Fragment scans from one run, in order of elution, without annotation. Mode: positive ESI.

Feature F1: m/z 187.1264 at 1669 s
**+++, above 30% of base peak** 88.0224; 187.1269
**++, 10-30%** 83.0864

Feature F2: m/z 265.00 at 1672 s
**+++, above 30% of base peak** 223.9781; 241.9882
**++, 10-30%** 256.0038

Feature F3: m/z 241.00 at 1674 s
**+++, above 30% of base peak** 241.0039
**++, 10-30%** 213.9933; 232.0037
**+, below 10%** 58.9718; 149.8920; 212.8413; 223.9772; 235.2031

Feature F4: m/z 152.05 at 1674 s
**+++, above 30% of base peak** 59.0740; 152.0477
**++, 10-30%** 58.0663
**+, below 10%** 127.0467

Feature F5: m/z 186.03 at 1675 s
**+++, above 30% of base peak** 88.0224; 163.0187; 181.0291
**++, 10-30%** 128.9540
**+, below 10%** 83.0864

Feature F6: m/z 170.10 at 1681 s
**+++, above 30% of base peak** 72.0455; 89.0718; 170.0969
**+, below 10%** 83.0863; 104.0074

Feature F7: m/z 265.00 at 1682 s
**+++, above 30% of base peak** 223.9773; 241.9881
**++, 10-30%** 256.0038

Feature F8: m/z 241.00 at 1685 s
**+++, above 30% of base peak** 213.9937; 223.9774; 232.0036
**++, 10-30%** 50.9583; 62.0746; 138.9312; 212.8406

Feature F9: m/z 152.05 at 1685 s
**+++, above 30% of base peak** 59.0740; 152.0477
**++, 10-30%** 58.0662
**+, below 10%** 77.0407

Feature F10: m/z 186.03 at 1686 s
**+++, above 30% of base peak** 88.0224; 163.0189; 181.0289
**+, below 10%** 83.0867

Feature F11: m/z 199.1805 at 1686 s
**+++, above 30% of base peak** 74.0974
**++, 10-30%** 69.0709; 100.0767; 111.1177; 199.1814
**+, below 10%** 83.0868; 116.9726; 163.8214; 175.9857

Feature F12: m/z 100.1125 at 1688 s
**+++, above 30% of base peak** 55.0554; 59.0614; 83.0864
**++, 10-30%** 56.9659; 100.1128

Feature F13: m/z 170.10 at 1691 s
**+++, above 30% of base peak** 72.0453; 89.0719; 170.0969
**+, below 10%** 109.0158

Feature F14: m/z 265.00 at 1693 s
**+++, above 30% of base peak** 223.9777; 241.9878; 256.0038

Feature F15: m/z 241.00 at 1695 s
**+++, above 30% of base peak** 213.9934; 223.9780; 232.0037
**++, 10-30%** 89.0392

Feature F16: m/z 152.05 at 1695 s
**+++, above 30% of base peak** 58.0662; 59.0740; 152.0477
**+, below 10%** 149.0313

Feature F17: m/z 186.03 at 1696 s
**+++, above 30% of base peak** 88.0223; 163.0186; 181.0290
**++, 10-30%** 83.0862
**+, below 10%** 128.9539; 163.1854; 182.8391

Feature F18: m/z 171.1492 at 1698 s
**+++, above 30% of base peak** 72.0454; 89.0718; 171.1497
**++, 10-30%** 83.0864

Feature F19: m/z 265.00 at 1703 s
**+++, above 30% of base peak** 223.9775; 241.9880; 265.0040
**++, 10-30%** 256.0032
**+, below 10%** 196.9665

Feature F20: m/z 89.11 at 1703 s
**+++, above 30% of base peak** 70.0661; 72.0454; 72.0817

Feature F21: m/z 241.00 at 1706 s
**+++, above 30% of base peak** 241.0038
**++, 10-30%** 213.9933; 232.0037
**+, below 10%** 103.0982; 151.1951; 212.8358; 223.9771

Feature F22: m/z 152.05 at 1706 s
**+++, above 30% of base peak** 59.0740; 152.0477
**++, 10-30%** 58.0662
**+, below 10%** 58.9867; 77.0146

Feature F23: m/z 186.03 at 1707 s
**+++, above 30% of base peak** 88.0224; 163.0184; 181.0293
**++, 10-30%** 83.0864
**+, below 10%** 62.9301; 103.9623

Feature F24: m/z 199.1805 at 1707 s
**+++, above 30% of base peak** 74.0974
**++, 10-30%** 69.0707; 100.0764; 111.1176; 199.1812
**+, below 10%** 95.0611; 175.9858

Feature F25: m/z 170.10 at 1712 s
**+++, above 30% of base peak** 72.0455; 89.0717; 170.0967
**+, below 10%** 83.0864

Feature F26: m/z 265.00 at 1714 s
**+++, above 30% of base peak** 223.9774; 241.9879
**++, 10-30%** 256.0039
**+, below 10%** 237.9953

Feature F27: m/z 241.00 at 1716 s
**+++, above 30% of base peak** 213.9929; 223.9777; 232.0041
**++, 10-30%** 125.0052; 237.0842

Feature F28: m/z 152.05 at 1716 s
**+++, above 30% of base peak** 59.0740; 152.0477
**++, 10-30%** 58.0662
**+, below 10%** 51.9388; 54.0017; 57.0572; 78.9204; 124.8969

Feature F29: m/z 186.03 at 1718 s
**+++, above 30% of base peak** 88.0223; 163.0187; 181.0298
**+, below 10%** 67.0204; 83.0862

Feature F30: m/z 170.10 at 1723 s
**+++, above 30% of base peak** 72.0453; 89.0718; 170.0967
**+, below 10%** 83.0862; 92.0499

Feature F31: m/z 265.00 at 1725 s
**+++, above 30% of base peak** 223.9779; 241.9881
**++, 10-30%** 256.0032

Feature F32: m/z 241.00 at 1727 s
**+++, above 30% of base peak** 213.9930; 232.0036
**++, 10-30%** 212.8524; 223.9776

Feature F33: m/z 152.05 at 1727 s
**+++, above 30% of base peak** 59.0740; 152.0477
**++, 10-30%** 58.0662
**+, below 10%** 64.5737; 73.6560; 92.4539; 100.2756

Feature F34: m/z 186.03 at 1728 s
**+++, above 30% of base peak** 88.0225; 163.0185; 181.0288
**+, below 10%** 50.0360; 75.9428; 136.9632

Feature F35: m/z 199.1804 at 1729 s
**+++, above 30% of base peak** 74.0973
**++, 10-30%** 69.0708; 100.0761; 111.1172; 199.1816
**+, below 10%** 175.9857

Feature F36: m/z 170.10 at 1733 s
**+++, above 30% of base peak** 72.0452; 89.0718; 170.0969
**+, below 10%** 59.9684; 92.0503

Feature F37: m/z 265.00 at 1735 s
**+++, above 30% of base peak** 223.9769; 241.9880; 265.0039
**++, 10-30%** 256.0033

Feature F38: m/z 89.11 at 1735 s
**+++, above 30% of base peak** 70.0660; 72.0453; 72.0817
**+, below 10%** 71.0695

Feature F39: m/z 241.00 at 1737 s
**+++, above 30% of base peak** 241.0039
**++, 10-30%** 213.9928; 232.0038
**+, below 10%** 50.0014; 69.9917; 223.9775

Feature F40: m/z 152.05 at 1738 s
**+++, above 30% of base peak** 59.0740; 152.0477
**++, 10-30%** 58.0661
**+, below 10%** 69.9880; 91.8668

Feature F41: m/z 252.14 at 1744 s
**+++, above 30% of base peak** 98.9848; 104.1076; 241.9878
**+, below 10%** 106.1328; 223.9760

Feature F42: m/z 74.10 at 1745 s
**+++, above 30% of base peak** 74.0973
**+, below 10%** 53.1239; 54.0086

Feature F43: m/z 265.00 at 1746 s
**+++, above 30% of base peak** 223.9772; 241.9879
**++, 10-30%** 256.0036
**+, below 10%** 177.0717

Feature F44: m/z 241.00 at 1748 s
**+++, above 30% of base peak** 213.9932; 241.0040
**+, below 10%** 53.9868; 152.9053; 223.9785; 232.0039

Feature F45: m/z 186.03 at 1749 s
**+++, above 30% of base peak** 88.0223; 163.0186; 181.0298
**+, below 10%** 52.9370

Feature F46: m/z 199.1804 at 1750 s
**+++, above 30% of base peak** 74.0973
**++, 10-30%** 69.0707; 100.0764; 111.1174; 199.1809
**+, below 10%** 175.9855

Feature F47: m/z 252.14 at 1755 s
**+++, above 30% of base peak** 98.9849; 104.1077
**++, 10-30%** 241.9882
**+, below 10%** 223.9760

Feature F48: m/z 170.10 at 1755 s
**+++, above 30% of base peak** 72.0453; 89.0717; 170.0969
**+, below 10%** 70.9588; 83.0866

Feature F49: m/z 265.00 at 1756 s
**+++, above 30% of base peak** 223.9769; 241.9878; 265.0038
**++, 10-30%** 256.0038
**+, below 10%** 241.9642; 242.0121

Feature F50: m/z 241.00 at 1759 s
**+++, above 30% of base peak** 213.9933; 232.0048
**++, 10-30%** 54.0740; 60.0835; 70.0658; 152.0099; 212.8337

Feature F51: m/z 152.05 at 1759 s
**+++, above 30% of base peak** 59.0740; 152.0477
**++, 10-30%** 58.0661
**+, below 10%** 69.9957; 135.9634; 138.0168

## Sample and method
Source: Flavobacterium_sp
MS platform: Q Exactive
Preparation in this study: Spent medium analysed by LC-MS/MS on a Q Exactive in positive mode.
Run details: method: Q Exactive, positive mode, LC-MS/MS; treatment: bacterial isolate incubation in plant exudates; material: spent medium; strain: URHB0058
Title: Avena isolates exudates uptake
MassIVE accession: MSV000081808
